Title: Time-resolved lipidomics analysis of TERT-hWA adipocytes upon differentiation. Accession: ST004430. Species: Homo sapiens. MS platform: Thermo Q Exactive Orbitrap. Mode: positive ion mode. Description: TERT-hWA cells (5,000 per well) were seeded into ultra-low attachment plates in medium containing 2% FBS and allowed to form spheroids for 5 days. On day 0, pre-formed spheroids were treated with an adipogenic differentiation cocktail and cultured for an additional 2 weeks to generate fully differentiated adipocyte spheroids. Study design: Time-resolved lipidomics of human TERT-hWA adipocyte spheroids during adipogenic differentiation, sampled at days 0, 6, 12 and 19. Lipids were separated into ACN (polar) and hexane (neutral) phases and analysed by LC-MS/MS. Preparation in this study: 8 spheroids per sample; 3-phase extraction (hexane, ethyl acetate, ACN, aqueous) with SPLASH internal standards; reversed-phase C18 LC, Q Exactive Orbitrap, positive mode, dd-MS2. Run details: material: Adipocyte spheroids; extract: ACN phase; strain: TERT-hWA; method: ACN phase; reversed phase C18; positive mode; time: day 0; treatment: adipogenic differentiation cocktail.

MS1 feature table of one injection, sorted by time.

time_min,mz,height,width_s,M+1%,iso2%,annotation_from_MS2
3.98,271.1905,2.8e6,11,16,-,C15H27O4+
3.98,418.3167,4.8e5,11,26,-,
3.98,460.3636,1.9e5,11,-,-,
3.98,312.3627,1.9e5,118,22,-,
3.98,446.3478,1.8e5,11,-,-,
4.02,499.3424,4.0e6,11,33,5,C31H47O5+
4.02,544.4003,3.4e6,11,34,7,
4.02,521.3244,7.3e5,11,31,-,
4.02,481.3318,7.0e5,11,32,-,C31H45O4+
4.02,628.5000,2.9e5,13,34,-,C32H70NO10+
4.02,733.5189,2.3e5,11,68,-,
4.02,432.3634,1.8e5,11,-,-,
4.07,470.3249,2.3e5,13,-,-,
4.11,367.2270,1.9e6,16,25,-,C24H31O3+
4.11,374.2692,5.8e5,8,29,-,
4.11,402.3008,4.0e5,8,-,-,
4.11,584.4739,3.4e5,13,37,-,
4.11,711.5058,2.6e5,11,78,-,
4.16,689.4927,3.4e5,11,70,-,
4.20,540.4477,4.2e5,16,33,-,
4.20,667.4795,4.2e5,11,72,-,
4.25,412.2849,9.9e5,19,27,-,
4.25,645.4665,5.3e5,11,78,-,
4.25,389.2091,2.4e5,16,28,-,
4.25,384.2536,2.2e5,8,-,-,
4.25,430.3896,1.9e5,13,26,-,
4.29,623.4533,7.4e5,11,67,-,
4.34,601.4404,8.0e5,13,73,-,
4.34,496.4214,5.1e5,37,31,-,C26H58NO7+
4.34,546.3433,2.5e5,8,-,-,
4.38,554.1768,5.7e5,11,49,30,
4.38,582.2080,2.7e5,11,46,-,
4.42,579.4272,9.2e5,13,64,-,
4.42,452.3951,5.9e5,40,25,-,
4.47,557.4142,1.1e6,11,62,-,
4.47,622.4110,3.8e5,11,42,-,
4.47,587.3738,3.7e5,11,-,-,
4.47,605.3845,3.1e5,11,-,-,
4.47,256.2637,2.5e5,19,-,-,
4.51,535.4012,1.0e6,11,63,-,
4.56,408.3689,5.3e5,48,25,-,
4.60,513.3881,8.8e5,11,56,-,
4.65,524.3719,1.0e6,19,26,5,LPC 18:0; C26H54NO7P [M+H]+
4.65,491.3747,8.3e5,11,53,-,
4.65,964.7151,1.7e5,11,-,-,
4.73,469.3615,6.2e5,11,48,-,
4.73,482.3249,2.2e5,13,-,-,
4.73,920.6889,2.0e5,11,53,-,
4.78,431.3848,4.6e5,8,-,-,
4.78,447.3482,4.2e5,11,53,-,
4.78,408.3103,3.4e5,19,-,-,
4.78,876.6624,2.3e5,11,62,-,
4.82,393.2899,2.6e5,32,16,-,
4.87,832.6363,2.9e5,11,48,-,
4.87,374.2219,2.6e5,11,-,-,
4.87,353.2480,2.4e5,8,-,-,
4.91,548.3941,2.1e5,11,75,-,
4.91,472.3790,2.1e5,75,-,-,
4.95,788.6101,3.1e5,11,52,-,C40H86NO13+
4.95,533.7187,2.1e5,11,-,-,
5.00,769.5476,1.9e5,11,114,-,
5.00,519.0436,1.9e5,8,77,-,
5.00,547.3064,1.7e5,8,-,-,
5.04,747.5346,3.4e5,8,65,-,
5.04,744.5841,2.8e5,11,47,-,C38H82NO12+
5.04,406.3295,1.8e5,107,26,-,
5.04,504.3681,1.7e5,8,-,-,
5.09,725.5213,4.5e5,16,75,-,
5.09,700.5574,3.1e5,11,40,-,
5.13,703.5081,5.4e5,13,85,-,
5.13,431.3848,4.3e5,11,-,-,
5.18,681.4950,7.0e5,14,76,-,
5.18,656.5313,2.8e5,16,43,-,
5.27,659.4821,6.7e5,11,74,-,
5.31,637.4687,6.9e5,11,73,-,
5.31,612.5049,2.3e5,11,-,-,
5.36,615.4558,7.6e5,14,70,-,
5.36,628.1953,7.3e5,14,54,36,
5.36,656.2267,1.9e5,11,53,-,
5.36,436.8708,1.7e5,474,-,-,
5.41,593.4426,8.3e5,13,64,-,
5.41,568.4787,1.9e5,8,-,-,
5.45,284.2950,7.5e5,16,19,-,
5.45,634.4472,6.4e5,8,43,-,
5.45,571.3791,3.7e5,11,40,-,
5.49,571.4295,5.9e5,11,83,-,
5.54,549.4164,7.5e5,11,50,-,
5.54,328.3210,1.7e5,13,-,-,
5.63,413.2666,9.8e6,78,26,4,
5.63,803.5436,6.5e5,48,50,15,
5.63,527.4034,5.5e5,11,48,-,
5.63,454.2933,4.5e5,75,29,-,
5.67,391.2846,1.9e7,67,27,-,
5.67,429.2407,2.2e6,80,26,6,
5.67,505.3900,3.7e5,11,56,-,
5.72,436.3425,1.9e7,67,29,5,C26H46NO4+
5.72,492.4052,5.0e5,43,35,-,
5.72,422.3268,4.0e5,70,26,-,
5.72,300.8956,2.7e5,466,-,-,
5.72,450.3581,2.3e5,65,28,-,
5.76,590.3976,5.0e5,51,38,10,
5.76,483.3772,2.6e5,11,-,-,
5.81,416.3737,8.3e6,13,27,4,
5.81,371.3158,7.3e6,13,24,3,Di(2-ethylhexyl) adipate; C22H42O4 [M+H]+
5.81,393.2980,5.3e6,13,24,4,
5.81,388.3425,3.5e6,13,24,3,C22H46NO4+
5.81,783.5749,4.0e5,13,57,-,
5.81,402.3580,2.4e5,19,29,-,
5.85,409.2719,7.0e5,13,26,-,
5.85,368.8830,2.2e5,490,-,-,
5.90,560.4234,2.4e5,53,-,-,
5.94,567.3218,1.7e5,54,37,-,
6.03,545.3398,3.5e5,54,37,-,
6.03,562.3663,2.8e5,54,-,-,
6.03,538.1455,2.0e5,40,43,28,
6.07,504.3607,3.5e6,56,-,-,
6.07,476.3294,2.4e6,53,31,5,
6.07,481.2847,8.0e5,56,31,-,
6.07,459.3027,7.7e5,53,30,6,
6.07,478.1785,2.6e5,46,44,26,
6.16,497.2588,2.2e5,56,31,-,
6.21,505.3641,1.2e6,56,19,3,
6.25,702.2144,5.2e5,13,62,48,
6.30,983.5659,2.6e5,16,61,26,
6.34,368.4255,4.5e5,35,26,-,
6.39,419.3161,1.5e6,59,29,4,
6.39,464.3742,1.4e6,67,30,5,
6.39,441.2981,1.2e6,62,30,6,
6.39,457.2720,3.0e5,56,-,-,
6.52,531.3114,1.9e5,8,-,-,
6.61,548.3874,1.2e6,11,35,-,
6.61,503.3293,8.3e5,11,33,-,
6.61,520.3558,5.4e5,11,33,-,
6.61,525.3114,2.1e5,8,-,-,
6.61,442.3320,1.9e5,40,35,-,
6.83,312.3265,2.5e5,22,25,-,
6.92,338.3420,2.8e6,13,23,-,C22H43NO [M+H]+
6.92,455.3138,5.6e5,35,29,-,
6.92,433.3320,5.6e5,40,31,-,
6.92,360.3239,3.4e5,11,-,-,
6.97,479.3938,2.0e5,40,17,-,
7.05,575.3739,2.8e5,11,41,-,
7.05,516.4268,1.8e5,27,29,-,
7.05,488.3954,1.7e5,30,25,19,
7.10,478.3899,6.3e5,51,-,-,
7.14,612.1642,2.2e5,21,55,37,
7.19,552.1976,9.6e5,27,50,32,
7.19,776.2331,3.8e5,13,73,56,
7.28,358.2508,2.1e5,996,-,-,
7.45,915.6698,1.7e5,21,62,22,
7.50,447.3474,4.8e6,40,31,5,
7.50,469.3296,4.3e6,40,31,5,
7.50,492.4054,4.1e6,42,35,6,
7.50,485.3035,1.1e6,40,29,6,
7.76,576.4056,4.4e5,11,44,-,
7.81,425.3632,3.9e5,51,29,-,
7.85,506.4213,4.6e5,35,41,7,C31H56NO4+
7.85,470.4212,3.1e5,48,33,-,
7.90,461.3632,5.6e5,32,-,-,
7.90,483.3453,5.6e5,35,33,-,
8.03,902.5765,2.1e5,13,45,-,PI 38:5; C47H81O13P [M+NH4]+
8.21,516.4269,2.9e5,24,30,-,C29H54O6 [M+NH4]+
8.21,850.2522,2.5e5,11,86,66,
8.21,521.3823,2.4e5,22,34,-,C29H54O6 [M+Na]+
8.34,462.3623,2.7e5,21,28,-,
8.34,467.3174,2.2e5,21,30,-,
8.34,490.3933,2.0e5,21,28,-,
8.39,626.2165,1.2e6,16,59,40,
8.39,255.0590,2.0e5,383,-,-,
8.48,847.6046,3.8e5,13,44,-,
8.48,675.5446,3.3e5,21,45,-,SM 32:1;O2; C37H75N2O6P [M+H]+
8.52,553.3908,3.2e5,13,37,-,
8.52,531.4088,2.4e5,13,30,-,
8.61,701.5603,5.1e5,29,47,12,SM 34:2;O2; C39H77N2O6P [M+H]+
8.74,759.5885,4.1e6,13,42,11,
8.74,570.5480,1.1e6,13,38,7,
8.74,764.5437,8.2e5,13,41,12,
8.74,742.5627,5.6e5,13,42,-,
8.74,786.5259,4.6e5,16,43,-,
8.74,755.5580,3.5e5,16,-,-,
8.74,704.5234,2.9e5,32,44,-,PC 30:1; C38H74NO8P [M+H]+
8.74,854.5134,1.9e5,13,46,-,
8.79,758.5836,2.6e5,11,-,-,
8.83,1194.8204,2.4e5,14,87,43,
8.92,730.5392,5.3e5,43,48,-,PC 32:2; C40H76NO8P [M+H]+
9.02,806.5705,1.1e6,24,50,-,PC 38:6; C46H80NO8P [M+H]+
9.06,780.5549,1.0e6,22,48,-,PC 36:5; C44H78NO8P [M+H]+
9.15,756.5552,4.7e5,67,50,-,PC 34:3; C42H78NO8P [M+H]+
9.20,689.5601,4.0e5,24,41,13,
9.20,924.2710,1.7e5,11,-,-,
9.24,904.5922,1.3e6,13,52,16,
9.24,909.5475,3.1e5,13,59,-,
9.24,627.5356,2.1e5,13,-,-,
9.24,931.5294,1.8e5,13,47,-,
9.24,887.5656,1.8e5,11,-,-,
9.46,718.5389,3.1e5,40,44,-,
9.46,832.5859,2.5e5,27,54,-,PC 40:7; C48H82NO8P [M+H]+
9.46,544.4580,2.5e5,16,29,-,C31H58O6 [M+NH4]+
9.51,752.4894,1.4e6,11,53,15,
9.51,353.2478,4.8e5,11,23,-,
9.51,443.2797,3.6e5,11,30,-,
9.51,744.5544,3.3e5,43,44,-,C41H78NO8P [M+H]+
9.51,547.4000,3.3e5,11,35,-,
9.51,569.3820,3.0e5,11,35,-,
9.51,383.2219,2.3e5,11,-,-,
9.51,757.4446,1.9e5,11,54,-,
9.51,549.4135,1.8e5,19,29,-,
9.55,700.2351,6.3e5,13,64,46,
9.68,536.1661,1.6e6,19,48,31,
9.82,748.5276,2.0e5,22,51,-,C43H75NO7P+
9.86,738.6471,1.8e7,22,45,11,
9.86,703.5752,8.5e6,22,46,10,
9.86,760.6287,2.0e6,19,44,12,
9.86,737.6410,7.6e5,22,-,-,
9.86,722.5125,5.7e5,16,52,12,C41H73NO7P+
9.86,828.6163,3.5e5,19,42,-,
9.86,830.5670,3.1e5,24,50,-,
9.86,793.5460,1.7e5,22,24,-,
9.91,808.5850,3.6e6,24,50,-,
9.91,782.5694,3.0e6,22,50,-,
9.91,706.5385,1.6e6,25,44,11,PC 30:0; C38H76NO8P [M+H]+
9.91,725.5572,9.1e5,22,43,11,
9.91,834.6008,5.8e5,30,49,-,PC 40:6; C48H84NO8P [M+H]+
9.91,804.5510,2.7e5,22,51,-,
9.91,739.5970,2.5e5,22,44,-,
10.04,766.5386,6.3e5,16,54,-,C43H77NO8P+
10.04,755.5410,1.9e5,52,-,-,
10.04,729.5914,1.7e5,27,45,-,
10.09,732.5542,5.2e6,38,45,12,
10.09,780.5511,5.2e5,52,53,-,C42H80NO8P [M+Na]+
10.14,758.5692,6.5e6,38,47,12,C42H81NO8P+
10.14,784.5845,3.9e6,38,49,14,
10.32,742.5372,2.1e5,35,-,-,
10.36,509.5043,5.1e5,19,41,-,C32H65N2O2+
10.36,748.5278,3.2e5,14,50,-,
10.36,531.4863,2.4e5,16,34,-,
10.36,554.5618,2.4e5,16,37,-,
10.45,705.5908,1.6e6,22,44,10,SM 34:0;O2; C39H81N2O6P [M+H]+
10.45,810.5991,1.2e6,38,46,15,PC 38:4; C46H84NO8P [M+H]+
10.50,753.6134,1.4e8,25,45,11,
10.50,775.5942,1.7e7,22,43,10,
10.50,752.6075,9.1e6,25,-,-,
10.50,843.5820,3.1e6,19,45,12,
10.50,776.0962,1.4e6,19,15,-,
10.50,764.6028,8.9e5,17,86,-,
10.50,911.5695,5.8e5,22,50,17,
10.50,751.6005,3.0e5,25,-,-,
10.50,727.5706,2.3e5,22,42,-,
10.50,860.5708,2.0e5,22,68,-,
10.50,1047.5474,1.7e5,25,57,-,
10.50,736.6061,1.7e5,17,47,-,
10.54,772.5842,1.2e6,38,55,89,C43H83NO8P+
10.54,833.5518,3.7e5,22,50,34,
10.54,792.5665,3.0e5,27,30,57,
10.54,979.5573,2.6e5,22,72,-,
10.54,810.0883,2.4e5,17,-,-,
10.54,842.5768,2.1e5,19,-,-,
10.54,1151.8955,1.8e5,14,95,-,
10.54,753.5019,1.7e5,25,-,-,
10.59,746.5699,2.3e6,33,46,11,
10.59,768.5498,4.1e5,25,44,-,
10.64,720.5538,9.0e5,30,50,12,C39H79NO8P+
10.64,717.5901,6.9e5,25,40,13,C40H81N2O6P [M+H]+
10.64,766.5367,4.1e5,17,44,-,
10.64,796.5864,2.7e5,19,46,-,C45H82NO8P [M+H]+
10.68,711.5666,1.9e6,16,42,10,
10.73,724.5285,1.8e6,16,49,13,C41H75NO7P+
10.73,790.5588,1.6e6,22,58,-,
10.73,452.3226,4.3e5,1906,-,-,
10.73,812.5412,3.1e5,22,61,-,
10.73,746.5105,2.5e5,16,49,-,
10.82,708.5115,3.2e7,14,50,12,
10.82,680.4804,3.1e7,14,46,11,
10.82,663.4540,3.1e7,14,46,11,Tris(2;4-di-tert-butylphenyl)phosphate; C42H63O4P [M+H]+
10.82,685.4355,1.5e7,14,47,11,
10.82,764.5735,6.2e6,14,52,15,
10.82,750.5610,2.4e6,11,56,15,
10.82,736.5431,1.6e6,14,56,15,
10.82,726.4623,1.1e6,14,50,11,
10.82,723.5091,1.1e6,14,-,-,
10.82,694.4958,1.1e6,14,48,-,
10.82,722.5297,3.7e5,14,-,-,
10.82,778.5898,3.7e5,11,77,24,
10.82,794.6056,2.1e5,33,53,-,
10.82,784.5298,2.0e5,16,57,-,
10.86,701.4097,3.0e6,16,49,14,
10.86,1075.7132,2.0e5,14,72,-,
10.91,610.1847,8.1e6,14,57,38,
10.91,768.5898,2.3e5,38,56,-,
11.00,834.6005,3.1e5,27,47,-,C48H85NO8P+
11.22,786.6013,1.4e7,35,49,13,C44H85NO8P+
11.22,731.4687,3.3e5,13,54,-,
11.22,550.2185,2.2e5,13,44,-,
11.27,808.5834,1.3e6,32,49,-,
11.27,750.5434,6.8e5,16,52,-,
11.27,537.3955,3.7e5,16,29,-,
11.27,532.4403,2.0e5,16,-,-,
11.31,560.5020,1.3e6,13,38,8,
11.31,538.5202,1.3e6,13,38,7,Cer 34:1;O2; C34H67NO3 [M+H]+
11.31,876.5704,2.5e5,29,49,-,
11.31,520.5092,2.2e5,13,-,-,
11.31,760.5289,1.7e5,29,41,-,
11.36,760.5861,2.6e7,29,47,12,C42H82NO8P [M+H]+
11.36,782.5677,2.5e6,27,47,-,C42H82NNaO8P+
11.36,744.5554,1.3e6,19,48,-,
11.36,850.5550,4.9e5,24,51,14,
11.36,766.5363,2.1e5,19,45,-,
11.40,810.6012,3.5e6,27,49,-,PC 38:4; C46H84NO8P [M+H]+
11.40,836.6168,5.3e5,29,53,-,
11.40,832.5835,3.3e5,24,48,-,C46H84NO8P [M+Na]+
11.45,734.5708,5.0e6,29,44,12,
11.45,718.5397,8.3e5,16,45,-,
11.45,731.6075,8.0e5,27,42,11,SM 36:1;O2; C41H83N2O6P [M+H]+
11.45,756.5528,4.7e5,27,44,-,
11.45,738.5449,2.4e5,16,51,-,PC O-34:5; C42H76NO7P [M+H]+
11.49,768.5547,1.9e6,16,47,13,
11.49,790.5324,2.7e5,16,43,-,
11.54,794.5698,2.2e5,16,66,-,
11.71,752.5602,2.4e5,19,-,-,
11.80,776.5599,2.4e5,16,50,-,
11.89,537.5362,1.3e7,16,38,7,
11.89,582.5939,5.2e6,16,41,8,
11.89,1096.0471,1.8e5,11,76,-,
11.93,559.5180,6.9e6,16,38,7,
11.93,638.6567,8.2e5,16,41,9,
11.93,575.4921,5.7e5,16,38,8,
11.93,624.6410,3.0e5,16,48,-,
11.93,568.5785,2.0e5,16,41,-,
11.93,610.6252,1.9e5,16,47,-,
11.98,800.6171,2.7e5,35,56,19,C45H87NO8P+
12.02,684.2039,1.3e7,13,65,51,
12.02,812.6171,9.2e5,32,49,-,PC 38:3; C46H86NO8P [M+H]+
12.07,770.5703,3.2e5,19,49,-,
12.16,774.6018,1.3e6,35,-,-,
12.16,744.5913,1.9e5,37,44,-,
12.20,752.5603,1.8e6,16,46,12,C43H79NO7P+
12.20,702.5442,5.5e5,16,42,12,C39H77NO7P+
12.20,774.5462,3.3e5,13,47,-,
12.20,778.5758,3.3e5,16,50,-,C45H81NO7P+
12.24,679.4321,1.8e5,11,51,-,
12.29,748.5862,3.5e5,56,51,13,PC 33:0; C41H82NO8P [M+H]+
12.33,744.1714,3.6e5,19,76,56,
12.47,796.5852,1.8e5,19,54,-,
12.51,746.6064,4.5e5,43,49,9,
12.61,624.2373,3.8e6,16,60,40,
12.74,814.6330,3.8e5,46,50,-,PC 38:2; C46H88NO8P [M+H]+
12.74,720.5910,2.2e5,43,50,-,
12.87,811.6692,2.8e5,41,55,-,C47H92N2O6P+
12.92,746.5709,1.4e6,16,47,-,
12.92,768.5529,2.6e5,19,47,-,
12.96,788.6173,7.2e6,38,50,14,C44H87NO8P+
12.96,810.5995,6.1e5,38,49,-,C44H86NNaO8P+
13.05,759.6383,1.9e5,35,46,-,
13.14,548.5046,1.6e7,16,39,8,
13.14,569.4338,6.1e6,19,39,9,
13.14,576.5356,4.7e6,19,41,9,
13.14,553.4598,2.2e6,19,38,9,
13.14,762.6014,9.8e5,43,52,12,PC 34:0; C42H84NO8P [M+H]+
13.14,475.4153,5.3e5,16,36,-,
13.14,562.5204,2.3e5,19,45,-,
13.14,531.4781,2.3e5,19,39,-,
13.14,785.6539,1.9e5,40,49,-,
13.23,758.2226,7.5e6,13,74,57,
13.50,565.5676,6.9e6,19,40,8,C36H73N2O2+
13.50,587.5494,4.0e6,19,41,8,
13.50,610.6254,2.2e6,19,43,9,
13.50,666.6881,4.4e5,16,44,-,
13.50,603.5233,3.2e5,16,40,-,
13.50,643.5281,2.4e5,19,39,-,
13.50,638.5727,1.7e5,16,40,-,
13.59,818.1897,2.0e5,21,-,-,
13.59,617.5126,1.8e5,16,-,-,
13.59,819.1903,1.8e5,19,75,41,
13.63,730.5755,2.5e5,21,46,-,
13.85,698.2560,6.9e6,16,67,50,
13.85,726.2872,1.9e5,13,68,53,
14.12,813.6856,9.2e5,56,52,-,SM 42:2;O2; C47H93N2O6P [M+H]+
14.39,832.2417,2.2e6,13,81,64,
14.43,647.4596,3.9e6,13,47,10,
14.70,787.6698,6.7e5,46,48,14,
14.97,772.2748,2.9e6,16,76,58,
15.06,593.5988,1.2e6,21,42,9,
15.06,615.5807,7.0e5,21,43,-,
15.06,638.6568,3.8e5,24,45,-,
15.37,906.2606,5.3e5,13,90,84,
15.37,801.6857,1.7e5,51,47,-,
16.04,846.2938,5.4e5,16,77,64,
16.13,815.7012,8.2e5,53,51,14,SM 42:1;O2; C47H95N2O6P [M+H]+
16.31,980.2795,2.1e5,13,87,87,
16.93,672.6277,1.7e5,16,54,-,
17.15,430.2443,1.9e5,948,-,-,
17.15,1055.2992,1.7e5,13,82,62,
18.04,351.0997,2.7e5,913,-,-,
19.24,770.8519,2.2e5,841,-,-,
19.63,705.5835,2.0e5,21,41,-,
19.77,317.1153,2.0e5,916,-,-,
19.99,362.9267,1.7e6,956,-,-,
19.99,430.9145,1.6e6,956,-,-,
19.99,498.9021,1.0e6,916,-,-,
19.99,566.8896,6.6e5,945,-,-,
